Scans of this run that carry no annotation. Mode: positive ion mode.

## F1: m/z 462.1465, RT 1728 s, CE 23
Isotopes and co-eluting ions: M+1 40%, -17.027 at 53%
Peak m/z|Abund
141.928|100
174.066|80
297.182|83
392.326|81
430.972|77

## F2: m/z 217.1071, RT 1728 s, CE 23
Peak m/z|Abund
99.921|14
115.974|13
127.949|14
155.070|30
202.065|24
217.107|100

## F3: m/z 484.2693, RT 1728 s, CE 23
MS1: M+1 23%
Peak m/z|Abund
87.995|96
103.894|77
106.146|96
176.142|90
324.037|100
342.762|79
455.235|82

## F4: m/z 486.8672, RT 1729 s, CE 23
Peak m/z|Abund
63.027|82
70.941|77
153.153|84
172.135|87
251.947|84
277.043|87
380.148|100
406.089|94
444.880|95

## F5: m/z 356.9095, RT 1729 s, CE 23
Peak m/z|Abund
148.140|82
286.807|100
295.872|87

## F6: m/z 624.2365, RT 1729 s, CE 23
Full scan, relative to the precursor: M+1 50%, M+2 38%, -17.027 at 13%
Peak m/z|Abund
72.967|35
92.091|42
163.924|43
239.095|57
295.103|100

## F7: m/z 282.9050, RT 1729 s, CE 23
Peak m/z|Abund
57.437|77
57.748|74
59.779|80
62.285|90
70.109|76
78.259|77
88.978|100
181.856|74
184.448|73
244.705|77

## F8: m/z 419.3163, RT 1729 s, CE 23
Peak m/z|Abund
105.132|97
151.084|87
153.145|86
253.809|74
259.071|78
260.237|77
324.998|85
351.674|100
357.370|98

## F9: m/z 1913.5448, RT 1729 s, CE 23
Peak m/z|Abund
153.964|82
165.816|80
169.155|89
265.007|81
268.689|79
316.872|100
444.452|91
467.777|85
635.786|87

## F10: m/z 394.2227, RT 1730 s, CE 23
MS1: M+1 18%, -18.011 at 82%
Peak m/z|Abund
61.888|60
156.807|54
202.066|100
221.765|62

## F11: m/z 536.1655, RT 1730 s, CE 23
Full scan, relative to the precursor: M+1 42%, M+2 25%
Peak m/z|Abund
240.889|25
281.052|50
284.849|23
299.062|100
415.037|60
420.188|22
455.041|24
471.736|22
476.222|25
503.109|27

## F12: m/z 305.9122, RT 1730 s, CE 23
Peak m/z|Abund
63.970|61
175.805|54
202.066|100
231.179|63

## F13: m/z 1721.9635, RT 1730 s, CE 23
Peak m/z|Abund
154.327|68
167.508|85
213.555|83
263.862|83
358.776|77
1265.562|81
1553.210|81
1658.188|98
1721.962|100

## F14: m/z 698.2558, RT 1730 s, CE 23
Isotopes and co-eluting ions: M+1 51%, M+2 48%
Peak m/z|Abund
79.914|26
94.102|29
95.930|25
221.084|41
225.044|25
239.095|53
295.104|100
369.122|50
498.678|31

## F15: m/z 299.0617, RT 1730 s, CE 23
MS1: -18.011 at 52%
Peak m/z|Abund
89.029|83
95.959|72
162.858|79
209.223|67
211.263|76
286.088|68
299.062|100

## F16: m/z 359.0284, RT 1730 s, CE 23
Peak m/z|Abund
50.266|79
55.114|76
56.848|100
59.387|77
63.865|80
73.546|84
102.452|82
103.674|81
152.292|78
220.634|91

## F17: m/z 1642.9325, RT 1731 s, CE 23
Peak m/z|Abund
150.290|68
152.167|76
152.323|79
251.315|80
496.005|100
586.109|86

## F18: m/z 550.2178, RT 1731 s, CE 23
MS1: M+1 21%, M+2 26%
Peak m/z|Abund
88.978|99
97.932|96
129.931|98
179.230|100

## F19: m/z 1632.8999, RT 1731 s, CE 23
Peak m/z|Abund
505.644|95
535.254|100
750.859|98
774.136|99
1070.834|95
1392.986|91

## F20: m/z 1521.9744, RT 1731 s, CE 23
Peak m/z|Abund
167.763|45
171.741|47
223.378|47
226.808|45
301.875|40
329.372|41
512.160|41
958.392|39
1180.251|41
1521.968|100

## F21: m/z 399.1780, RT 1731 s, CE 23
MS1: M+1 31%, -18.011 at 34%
Peak m/z|Abund
58.379|3
69.053|3
97.762|2
288.957|2
336.508|2
399.178|100

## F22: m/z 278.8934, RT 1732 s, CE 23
Peak m/z|Abund
89.073|100

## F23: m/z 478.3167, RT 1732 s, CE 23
Peak m/z|Abund
83.909|84
91.943|81
103.896|82
138.876|83
170.932|93
171.788|78
256.210|100
303.330|88
324.179|84
376.923|91

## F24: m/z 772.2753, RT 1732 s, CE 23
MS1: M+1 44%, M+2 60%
Peak m/z|Abund
239.096|72
284.921|47
295.103|100
308.828|54
535.396|44
700.262|56
768.331|49

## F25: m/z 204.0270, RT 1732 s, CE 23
Peak m/z|Abund
88.978|14
103.915|9
145.070|9
204.027|100

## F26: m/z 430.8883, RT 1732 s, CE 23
Peak m/z|Abund
91.058|50
185.874|50
202.066|100
237.890|57
360.028|75
361.026|97

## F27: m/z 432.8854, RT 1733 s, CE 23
Peak m/z|Abund
55.959|95
68.890|74
71.888|83
95.856|97
116.150|80
120.151|100
121.114|78
140.079|85
304.251|85
429.878|81

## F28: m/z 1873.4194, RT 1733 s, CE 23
Peak m/z|Abund
203.085|100
206.862|17
216.984|19
245.945|18
714.587|19
743.420|18
1165.062|21
1558.469|21
1569.743|22

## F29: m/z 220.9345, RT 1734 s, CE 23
Peak m/z|Abund
49.766|14
51.684|14
64.504|12
90.977|100
92.395|11
105.772|13
172.418|13

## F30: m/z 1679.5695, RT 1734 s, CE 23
Peak m/z|Abund
176.483|82
197.173|78
199.435|75
385.988|82
561.404|92
985.703|92
1102.059|80
1339.867|100

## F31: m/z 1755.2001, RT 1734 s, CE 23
Peak m/z|Abund
171.314|69
172.683|66
175.822|70
181.764|75
189.954|83
201.069|87
214.981|83
919.770|100
1169.399|96
1728.338|90

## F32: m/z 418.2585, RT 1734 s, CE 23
Peak m/z|Abund
68.084|99
188.129|93
231.244|97
243.257|100
330.388|91

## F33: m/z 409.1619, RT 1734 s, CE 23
Peak m/z|Abund
88.078|29
120.857|27
144.037|23
158.179|27
158.867|23
409.162|100

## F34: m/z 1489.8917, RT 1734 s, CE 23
Peak m/z|Abund
167.129|75
231.085|68
236.299|68
268.737|85
387.715|74
410.384|73
557.861|100
617.750|72
688.682|74
1098.579|85

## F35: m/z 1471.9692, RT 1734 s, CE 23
Peak m/z|Abund
157.093|83
175.047|83
180.878|83
775.433|100
1281.821|83

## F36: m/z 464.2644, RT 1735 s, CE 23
Peak m/z|Abund
224.915|89
365.907|94
371.986|89
414.327|96
417.361|100

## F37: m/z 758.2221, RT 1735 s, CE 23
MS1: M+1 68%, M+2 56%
Peak m/z|Abund
221.085|14
239.095|19
281.051|31
299.062|100
341.018|13
355.070|34
359.029|32
415.036|39
429.089|55
503.107|56

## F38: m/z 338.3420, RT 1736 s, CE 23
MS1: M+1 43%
Peak m/z|Abund
65.090|23
83.950|25
88.978|27
142.037|23
181.896|25
224.761|23
338.342|100

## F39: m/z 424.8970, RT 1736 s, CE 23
Peak m/z|Abund
50.545|97
50.553|89
51.656|92
95.539|99
104.775|89
106.993|100
141.269|91
147.404|100
177.722|88

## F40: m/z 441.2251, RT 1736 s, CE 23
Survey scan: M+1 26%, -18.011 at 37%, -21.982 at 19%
Peak m/z|Abund
89.990|4
95.871|4
204.914|4
343.020|4
359.164|4
385.695|4
437.150|4
441.224|100

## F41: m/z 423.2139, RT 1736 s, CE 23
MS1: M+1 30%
Peak m/z|Abund
88.978|13
293.134|10
339.102|11
381.826|10
423.214|100

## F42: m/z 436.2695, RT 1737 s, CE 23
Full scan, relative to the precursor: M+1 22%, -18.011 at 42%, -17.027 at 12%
Peak m/z|Abund
97.907|96
145.961|94
212.062|96
280.137|100

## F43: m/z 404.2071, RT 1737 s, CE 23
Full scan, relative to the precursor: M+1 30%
Peak m/z|Abund
64.809|69
75.169|87
88.684|77
103.348|76
115.525|87
127.342|71
130.020|66
164.326|80
280.825|82
372.884|100

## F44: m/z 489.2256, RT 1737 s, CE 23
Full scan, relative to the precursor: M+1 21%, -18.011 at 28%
Peak m/z|Abund
76.111|6
83.022|7
103.983|6
128.124|7
203.085|38
302.034|7
320.825|6
366.045|7
489.225|100

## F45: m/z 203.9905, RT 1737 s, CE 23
Peak m/z|Abund
54.069|10
88.978|15
100.128|10
101.942|11
203.991|100

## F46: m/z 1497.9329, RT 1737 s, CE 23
Peak m/z|Abund
239.199|79
290.055|83
560.420|83
853.992|100
1068.787|89

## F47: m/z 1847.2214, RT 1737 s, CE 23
Peak m/z|Abund
305.217|76
416.120|86
416.153|75
522.898|79
631.346|92
635.757|77
1314.167|90
1354.127|100
1401.210|94
1484.801|92

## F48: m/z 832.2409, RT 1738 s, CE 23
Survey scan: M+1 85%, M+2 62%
Peak m/z|Abund
141.144|9
221.084|17
221.245|9
239.095|17
281.052|10
299.062|39
355.070|100
415.037|16
429.089|13
667.762|9

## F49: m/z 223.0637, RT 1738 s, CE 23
Peak m/z|Abund
63.985|10
92.075|10
181.152|9
187.838|11
223.064|100

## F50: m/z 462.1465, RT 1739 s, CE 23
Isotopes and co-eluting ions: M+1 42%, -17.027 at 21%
Peak m/z|Abund
103.937|88
205.025|100
278.967|78
346.862|98

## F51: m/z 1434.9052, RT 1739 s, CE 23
Peak m/z|Abund
156.900|100
174.410|92
193.551|90
244.916|86

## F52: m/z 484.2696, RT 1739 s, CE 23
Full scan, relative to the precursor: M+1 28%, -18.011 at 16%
Peak m/z|Abund
103.962|41
127.892|47
202.066|100
205.858|43
259.080|54
288.086|53
384.219|47

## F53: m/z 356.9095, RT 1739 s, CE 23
Peak m/z|Abund
161.150|68
209.185|100
270.196|72
287.009|85
299.244|77
309.674|68

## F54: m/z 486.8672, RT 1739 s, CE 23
Peak m/z|Abund
54.228|100
61.201|89
75.437|82
76.866|87
231.568|87
261.565|81
269.715|86
305.596|84
360.119|87
365.328|92

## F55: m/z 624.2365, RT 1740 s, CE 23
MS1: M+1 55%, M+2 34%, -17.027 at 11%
Peak m/z|Abund
76.992|74
169.832|54
239.096|54
265.057|51
269.960|53
277.279|51
295.103|100
352.316|54
467.254|61

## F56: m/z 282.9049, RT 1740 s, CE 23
Peak m/z|Abund
123.890|100
263.301|92

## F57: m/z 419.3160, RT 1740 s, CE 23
Peak m/z|Abund
54.022|100
336.873|91
353.812|86
358.325|87

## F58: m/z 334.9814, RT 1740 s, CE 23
Peak m/z|Abund
124.879|54
205.023|100
235.103|65
325.379|61

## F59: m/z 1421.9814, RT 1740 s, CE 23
Peak m/z|Abund
152.038|29
298.269|32
326.343|31
393.172|36
436.173|36
715.674|37
899.872|35
954.722|39
1038.067|38
1421.988|100

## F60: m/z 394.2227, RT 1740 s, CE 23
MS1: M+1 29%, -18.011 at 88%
Peak m/z|Abund
65.962|83
73.892|87
88.112|100
133.029|92

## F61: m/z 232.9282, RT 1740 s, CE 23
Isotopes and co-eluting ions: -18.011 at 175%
Peak m/z|Abund
77.093|15
113.893|18
133.177|16
203.085|100

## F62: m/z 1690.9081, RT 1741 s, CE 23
Peak m/z|Abund
241.204|86
283.684|85
575.714|76
1205.728|100
1316.845|97
1372.283|95

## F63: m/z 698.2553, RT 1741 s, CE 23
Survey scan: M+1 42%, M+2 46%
Peak m/z|Abund
84.059|31
207.854|36
221.084|71
225.041|43
239.095|91
248.772|32
295.104|100
369.123|87
456.117|32
483.038|30

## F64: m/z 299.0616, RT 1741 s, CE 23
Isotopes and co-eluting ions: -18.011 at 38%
Peak m/z|Abund
101.126|39
195.027|35
225.128|47
299.062|100

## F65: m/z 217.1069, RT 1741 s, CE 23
Peak m/z|Abund
60.011|20
104.105|21
155.071|34
161.880|24
199.097|22
217.106|100

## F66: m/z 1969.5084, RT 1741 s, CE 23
Peak m/z|Abund
159.985|82
303.085|85
1247.641|89
1925.452|100

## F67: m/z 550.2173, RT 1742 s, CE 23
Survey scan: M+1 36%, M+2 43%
Peak m/z|Abund
66.064|83
100.051|100
100.957|80
118.915|94
169.884|89
175.107|88
342.000|84
347.069|84
395.867|86
420.744|90

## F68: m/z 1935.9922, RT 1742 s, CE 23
Peak m/z|Abund
157.899|20
167.323|19
203.085|100
243.302|21
705.892|20
1026.795|21
1190.822|23
1198.682|20
1412.318|19
1474.965|20

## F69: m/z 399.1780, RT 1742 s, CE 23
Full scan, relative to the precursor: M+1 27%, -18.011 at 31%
Peak m/z|Abund
51.574|2
59.334|2
61.787|2
77.809|2
78.699|2
80.712|2
125.496|2
262.648|2
293.512|2
399.177|100

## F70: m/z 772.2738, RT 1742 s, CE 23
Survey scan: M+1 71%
Peak m/z|Abund
107.967|100
128.155|83
147.059|95
154.111|77
283.087|96
326.186|99
666.160|96

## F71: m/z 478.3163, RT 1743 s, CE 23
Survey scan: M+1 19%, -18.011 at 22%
Peak m/z|Abund
62.183|84
70.810|85
108.003|85
141.591|100
195.568|90
210.483|83
255.956|76
398.587|92
440.140|78

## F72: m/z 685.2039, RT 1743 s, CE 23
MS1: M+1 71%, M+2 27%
Peak m/z|Abund
203.086|89
356.070|35
357.069|34
358.067|33
360.029|29
361.028|24
429.089|25
430.090|81
431.087|85
432.088|100

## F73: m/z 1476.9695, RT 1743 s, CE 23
Peak m/z|Abund
214.928|73
253.016|81
380.100|84
426.999|79
601.716|100
652.332|92

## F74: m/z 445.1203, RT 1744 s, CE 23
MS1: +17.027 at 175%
Peak m/z|Abund
50.996|58
90.029|49
171.073|50
359.029|100
439.408|49

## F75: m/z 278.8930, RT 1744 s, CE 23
Peak m/z|Abund
69.103|83
132.072|96
204.138|92
225.056|100

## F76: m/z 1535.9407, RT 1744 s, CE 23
Peak m/z|Abund
653.965|88
657.202|100
904.898|86
1257.325|90

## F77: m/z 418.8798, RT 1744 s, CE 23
Peak m/z|Abund
134.851|40
179.201|47
191.156|39
200.058|40
350.893|100

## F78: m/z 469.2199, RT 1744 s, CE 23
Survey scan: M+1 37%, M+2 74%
Peak m/z|Abund
102.066|22
136.068|24
142.880|30
244.265|27
469.220|100

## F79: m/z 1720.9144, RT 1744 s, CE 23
Peak m/z|Abund
154.331|77
169.145|85
191.954|82
227.625|86
232.420|90
402.754|92
728.946|92
941.466|83
1227.177|80
1507.471|100

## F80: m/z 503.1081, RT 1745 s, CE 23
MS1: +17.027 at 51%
Peak m/z|Abund
149.045|28
167.056|29
219.794|24
239.094|22
281.051|30
299.062|100
359.029|23
415.037|68
455.713|19
503.106|20

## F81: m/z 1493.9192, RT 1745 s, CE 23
Peak m/z|Abund
550.702|87
566.829|100
625.149|86
878.664|88
1283.783|84
1313.387|85

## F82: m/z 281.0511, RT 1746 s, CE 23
Peak m/z|Abund
55.920|39
69.087|40
121.869|38
165.003|43
236.909|46
281.052|100

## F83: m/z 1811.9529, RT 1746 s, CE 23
Peak m/z|Abund
155.257|89
173.796|76
195.789|100
249.088|74
308.271|74
463.828|76
652.642|78

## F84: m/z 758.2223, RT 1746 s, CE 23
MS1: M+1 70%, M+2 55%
Peak m/z|Abund
221.085|11
225.043|11
239.095|17
281.051|28
299.062|100
355.070|36
359.028|33
415.037|46
429.089|62
503.107|52

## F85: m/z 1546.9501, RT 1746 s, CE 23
Peak m/z|Abund
172.980|100
208.368|92
384.391|94
386.189|97
705.787|95
762.221|93
772.737|99
807.530|91
1019.041|100
1261.293|98

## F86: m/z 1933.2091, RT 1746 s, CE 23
Peak m/z|Abund
184.836|81
187.863|82
190.117|81
258.689|74
290.330|98
322.096|77
603.011|84
757.475|90
1760.657|100
1781.385|75

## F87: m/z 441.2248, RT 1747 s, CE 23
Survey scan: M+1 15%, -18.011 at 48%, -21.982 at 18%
Peak m/z|Abund
50.056|4
54.065|4
76.058|4
91.111|4
209.822|4
441.225|100

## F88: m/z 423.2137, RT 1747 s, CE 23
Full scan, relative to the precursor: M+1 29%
Peak m/z|Abund
88.978|13
174.096|10
235.222|12
238.771|10
345.284|12
419.517|11
423.214|100

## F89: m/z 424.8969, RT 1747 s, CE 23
Peak m/z|Abund
212.007|88
268.928|100

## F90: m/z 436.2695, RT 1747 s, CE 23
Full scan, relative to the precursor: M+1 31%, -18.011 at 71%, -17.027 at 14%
Peak m/z|Abund
61.033|82
105.972|95
187.799|83
216.892|91
245.819|89
250.963|80
300.067|95
310.198|88
341.333|100
416.806|88

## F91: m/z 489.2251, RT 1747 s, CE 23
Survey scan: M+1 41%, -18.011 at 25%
Peak m/z|Abund
54.899|7
58.986|7
104.032|6
139.971|6
186.238|7
264.802|7
368.849|7
424.908|6
489.225|100

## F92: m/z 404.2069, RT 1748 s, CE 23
Peak m/z|Abund
71.955|77
83.071|94
132.868|91
183.889|100
235.043|88
250.160|91
266.161|75
378.730|87

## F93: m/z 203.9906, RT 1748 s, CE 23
Peak m/z|Abund
51.988|14
84.905|14
88.116|14
103.103|15
106.095|12
114.921|18
133.153|13
203.990|100

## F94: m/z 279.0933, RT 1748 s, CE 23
Peak m/z|Abund
80.948|18
153.095|16
228.043|16
279.093|100

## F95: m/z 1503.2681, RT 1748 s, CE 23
Peak m/z|Abund
211.412|78
303.970|68
334.436|67
339.261|69
657.875|76
704.648|100
779.774|77
1487.045|85
1487.311|76

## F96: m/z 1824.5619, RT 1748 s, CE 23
Peak m/z|Abund
162.190|82
185.486|78
194.812|94
218.006|90
253.843|90
275.766|95
533.333|78
691.398|91
1344.731|100
1604.579|86

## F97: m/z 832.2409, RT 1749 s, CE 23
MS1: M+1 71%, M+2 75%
Peak m/z|Abund
221.085|21
239.095|8
281.051|11
299.062|26
312.948|7
355.070|100
415.035|14
421.781|7
429.090|12
511.140|7

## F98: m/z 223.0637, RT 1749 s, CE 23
Peak m/z|Abund
62.078|11
65.943|11
215.240|12
223.064|100

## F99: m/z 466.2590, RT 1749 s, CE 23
Peak m/z|Abund
106.133|98
112.950|87
171.009|80
257.191|100
415.178|85

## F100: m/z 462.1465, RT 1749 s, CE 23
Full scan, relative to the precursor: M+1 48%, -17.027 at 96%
Peak m/z|Abund
98.928|100
98.948|89
114.837|87
123.141|93
162.158|91
165.903|85
426.096|96

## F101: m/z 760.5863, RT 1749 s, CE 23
Peak m/z|Abund
239.095|30
281.052|34
299.061|100
300.062|48
301.059|62
355.071|43
429.089|36
430.090|40
431.086|61
505.106|51

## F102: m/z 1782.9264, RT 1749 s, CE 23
Peak m/z|Abund
155.664|84
186.165|92
201.937|83
206.276|90
242.550|82
342.754|89
494.851|97
617.667|84
1021.146|100

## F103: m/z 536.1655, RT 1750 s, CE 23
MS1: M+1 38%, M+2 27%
Peak m/z|Abund
57.962|18
60.943|20
83.116|20
84.976|21
102.075|18
167.055|24
281.051|26
299.061|100
415.037|40
503.106|40

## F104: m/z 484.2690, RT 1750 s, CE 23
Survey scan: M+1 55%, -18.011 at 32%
Peak m/z|Abund
103.001|65
105.096|65
116.954|69
120.840|66
127.841|70
149.024|65
254.221|68
297.360|68
442.486|100
444.777|82

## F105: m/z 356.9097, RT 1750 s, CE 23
Peak m/z|Abund
154.908|65
171.904|69
259.892|53
287.007|100
294.077|59

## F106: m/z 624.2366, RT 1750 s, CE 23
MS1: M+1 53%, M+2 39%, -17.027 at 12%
Peak m/z|Abund
111.860|42
143.073|42
145.046|38
233.764|43
251.924|39
295.104|100
332.980|44
369.123|86
379.022|48

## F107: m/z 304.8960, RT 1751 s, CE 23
Peak m/z|Abund
52.454|93
64.419|87
88.978|100
137.477|94
145.790|72
150.197|82

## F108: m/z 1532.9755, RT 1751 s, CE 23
Peak m/z|Abund
183.937|69
303.192|77
311.310|86
647.101|79
656.457|87
677.105|100
911.902|95
1531.463|92

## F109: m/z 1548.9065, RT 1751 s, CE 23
Peak m/z|Abund
158.014|79
202.461|72
499.293|84
622.127|87
657.406|100
667.656|86
684.789|79
803.888|88
1096.249|87
1329.221|95

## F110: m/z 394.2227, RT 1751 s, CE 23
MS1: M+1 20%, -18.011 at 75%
Peak m/z|Abund
52.054|76
167.947|79
213.118|82
237.729|79
322.733|100
353.201|88

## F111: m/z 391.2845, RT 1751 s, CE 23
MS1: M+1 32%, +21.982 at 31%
Peak m/z|Abund
114.849|57
169.848|56
202.066|100
238.818|58
290.939|62

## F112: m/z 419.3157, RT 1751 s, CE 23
Peak m/z|Abund
64.997|78
88.978|100
172.817|72
221.078|75
232.854|80
289.929|84

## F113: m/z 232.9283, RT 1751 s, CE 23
Peak m/z|Abund
55.935|100

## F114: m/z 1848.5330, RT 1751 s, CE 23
Peak m/z|Abund
153.289|76
161.736|73
166.989|73
175.566|75
194.236|85
314.374|85
376.152|72
1395.330|89
1507.432|87
1563.248|100

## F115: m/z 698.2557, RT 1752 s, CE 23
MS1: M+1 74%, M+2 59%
Peak m/z|Abund
88.933|25
168.091|24
221.085|51
239.095|82
295.103|100
299.061|26
369.122|73
401.352|27

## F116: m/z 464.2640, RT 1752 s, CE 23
Peak m/z|Abund
94.974|100
137.857|97
220.004|85
233.742|79
292.919|77

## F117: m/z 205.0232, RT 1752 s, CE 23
Peak m/z|Abund
52.014|10
88.978|17
115.090|11
205.023|100

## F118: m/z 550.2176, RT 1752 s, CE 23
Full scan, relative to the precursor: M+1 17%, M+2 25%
Peak m/z|Abund
90.948|97
130.131|85
328.758|100
343.067|94
363.677|90
369.171|100

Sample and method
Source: Homo sapiens
Instrument: Thermo Orbitrap Exploris 240
Run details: material: cultured fibroblast cells; time: 72 hours post infection; treatment: mock infection; strain: HFF-hTERT fibroblasts; sample source: Primary human fibroblast cells (HFF)
Title: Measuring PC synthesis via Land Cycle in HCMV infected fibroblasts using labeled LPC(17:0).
